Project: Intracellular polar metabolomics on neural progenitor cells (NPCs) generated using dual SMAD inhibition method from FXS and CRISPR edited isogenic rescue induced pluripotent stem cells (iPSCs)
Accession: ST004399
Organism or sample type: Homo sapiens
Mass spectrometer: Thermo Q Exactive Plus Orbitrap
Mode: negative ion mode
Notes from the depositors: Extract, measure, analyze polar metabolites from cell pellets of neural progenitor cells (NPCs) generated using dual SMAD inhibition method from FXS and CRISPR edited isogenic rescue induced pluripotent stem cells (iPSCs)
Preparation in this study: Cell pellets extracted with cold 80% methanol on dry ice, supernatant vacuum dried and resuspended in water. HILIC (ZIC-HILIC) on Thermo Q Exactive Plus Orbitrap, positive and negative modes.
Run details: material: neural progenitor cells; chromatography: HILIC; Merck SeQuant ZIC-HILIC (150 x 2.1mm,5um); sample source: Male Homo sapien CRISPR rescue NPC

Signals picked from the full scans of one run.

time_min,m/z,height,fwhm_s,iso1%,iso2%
2.17,98.035,1.6e5,9,-,-
2.17,115.050,1.6e5,6,-,-
2.17,162.030,1.6e5,17,-,-
2.17,115.014,1.6e5,6,-,-
2.17,110.043,1.6e5,9,-,-
2.17,84.027,1.5e5,13,-,-
2.17,130.086,1.4e5,144,-,-
2.17,188.093,1.4e5,14,-,-
2.17,126.018,1.3e5,26,-,-
2.17,171.077,1.3e5,40,-,-
2.17,176.046,1.3e5,17,-,-
2.17,185.046,1.3e5,16,-,-
2.17,199.133,1.3e5,20,-,-
2.17,170.046,1.2e5,13,-,-
2.17,155.035,1.2e5,14,-,-
2.17,108.032,1.2e5,17,-,-
2.17,177.041,1.2e5,7,-,-
2.17,182.046,1.1e5,7,-,-
2.17,153.066,1.1e5,10,-,-
2.17,146.045,9.2e4,13,-,-
2.18,556.326,4.8e5,10,30,4
2.18,450.263,1.9e5,10,22,-
2.18,483.262,1.0e5,18,39,-
2.20,134.041,4.7e5,20,-,-
2.20,177.055,2.5e5,10,-,-
2.20,409.236,2.3e5,10,20,-
2.20,119.049,2.3e5,10,-,-
2.20,117.045,1.3e5,16,-,-
2.20,482.255,1.3e5,16,-,-
2.20,195.066,9.9e4,6,-,-
2.20,673.366,2.3e5,10,35,7
2.20,629.340,1.1e5,13,34,-
2.20,554.310,9.3e4,10,29,-
2.22,122.060,5.8e5,6,-,-
2.22,109.028,5.8e5,6,-,-
2.22,150.055,3.1e5,6,-,-
2.22,181.050,2.5e5,81,-,-
2.22,152.071,2.3e5,34,-,-
2.22,207.066,2.2e5,11,-,-
2.22,95.060,2.1e5,13,-,-
2.22,153.055,2.1e5,40,-,-
2.22,163.075,2.0e5,17,-,-
2.22,136.039,1.8e5,30,-,-
2.22,111.044,1.7e5,71,-,-
2.22,121.028,1.6e5,7,-,-
2.22,168.066,1.5e5,63,-,-
2.22,178.050,1.5e5,77,-,-
2.22,179.034,1.5e5,21,-,-
2.22,175.080,1.1e5,21,-,-
2.22,140.071,1.1e5,9,-,-
2.22,118.021,1.0e5,6,-,-
2.22,849.605,9.9e4,17,-,-
2.22,193.050,9.4e4,26,-,-
2.22,791.593,9.1e4,13,-,-
2.25,114.026,1.2e5,18,-,-
2.25,133.045,9.4e4,6,-,-
2.27,199.115,4.8e5,9,-,-
2.27,242.176,5.1e5,7,14,-
2.29,149.046,4.1e5,16,-,-
2.29,138.030,1.8e5,7,-,-
2.29,110.043,1.4e5,13,-,-
2.29,98.035,1.3e5,9,-,-
2.34,207.012,4.1e5,10,-,-
2.34,415.140,1.3e5,9,28,-
2.34,514.285,1.1e5,10,28,-
2.34,185.118,9.5e4,11,-,-
2.36,115.075,4.7e5,40,-,-
2.36,720.899,2.9e5,9,84,-
2.36,127.075,1.7e5,11,-,-
2.36,130.094,1.7e5,9,-,-
2.36,134.057,1.7e5,11,-,-
2.36,167.057,8.9e4,7,-,-
2.37,301.121,9.4e4,10,22,-
2.39,134.041,4.7e5,27,-,-
2.39,149.060,2.8e5,7,-,-
2.39,171.102,2.6e5,13,-,-
2.39,132.037,1.6e5,27,-,-
2.39,154.086,1.5e5,9,-,-
2.39,199.108,1.5e5,46,-,-
2.39,285.126,1.4e5,5,19,-
2.39,195.077,1.1e5,38,-,-
2.39,205.050,1.0e5,9,-,-
2.39,82.945,8.8e4,6,-,-
2.41,556.234,2.5e5,5,30,-
2.41,215.092,1.7e5,14,-,-
2.41,167.034,1.6e5,121,-,-
2.41,157.086,1.3e5,7,-,-
2.41,146.024,1.3e5,158,-,-
2.41,116.079,1.2e5,9,-,-
2.41,134.031,1.1e5,10,-,-
2.41,330.204,1.1e5,9,-,-
2.42,236.093,3.8e5,6,-,-
2.42,309.102,2.1e5,5,15,-
2.42,514.673,1.0e5,7,66,-
2.43,202.108,3.3e5,9,-,-
2.43,254.698,2.5e5,6,-,-
2.43,125.043,2.0e5,38,-,-
2.43,213.963,1.4e5,9,-,-
2.43,163.039,1.4e5,11,-,-
2.43,524.208,1.3e5,6,27,-
